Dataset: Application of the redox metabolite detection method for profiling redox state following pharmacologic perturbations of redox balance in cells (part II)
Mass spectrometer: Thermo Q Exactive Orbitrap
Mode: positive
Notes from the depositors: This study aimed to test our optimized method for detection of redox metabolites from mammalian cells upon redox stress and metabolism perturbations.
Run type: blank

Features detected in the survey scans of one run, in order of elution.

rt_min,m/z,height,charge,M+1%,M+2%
5.42,417.040,2.6e4,-,-,-
5.46,546.400,4.1e4,-,-,-
5.46,204.088,3.9e4,-,-,-
5.46,105.954,3.7e4,-,-,-
5.46,138.091,3.6e4,-,-,-
5.46,279.180,3.6e4,-,-,-
5.49,226.097,4.1e4,-,-,-
5.49,738.622,3.7e4,-,-,-
5.49,174.112,3.3e4,-,-,-
5.49,451.303,3.0e4,-,-,-
5.49,213.123,3.0e4,-,-,-
5.53,178.036,3.4e4,-,-,-
5.53,160.097,3.1e4,-,-,-
5.53,115.964,3.0e4,-,-,-
5.53,332.185,2.9e4,-,-,-
5.53,213.148,2.9e4,-,-,-
5.57,145.986,4.4e4,-,-,-
5.57,399.394,4.4e4,-,-,-
5.57,290.269,4.0e4,-,-,-
5.57,127.075,3.9e4,-,-,-
5.57,111.055,3.7e4,-,-,-
5.57,153.051,3.6e4,-,-,-
5.57,158.165,3.5e4,-,-,-
5.57,308.885,3.4e4,-,-,-
5.57,262.144,3.3e4,-,-,-
5.57,459.416,3.1e4,-,-,-
5.60,310.310,4.1e4,-,-,-
5.60,157.122,3.6e4,-,-,-
5.60,106.086,3.5e4,-,-,-
5.64,224.164,4.1e4,-,-,-
5.64,216.160,3.4e4,-,-,-
5.64,463.147,3.4e4,-,-,-
5.71,283.175,4.4e4,-,-,-
5.71,121.966,3.6e4,-,-,-
5.75,198.185,4.3e4,-,-,-
5.75,211.097,4.2e4,-,-,-
5.75,612.181,4.1e4,-,-,-
5.75,251.046,4.0e4,-,-,-
5.75,709.514,3.9e4,-,-,-
5.75,186.149,3.9e4,-,-,-
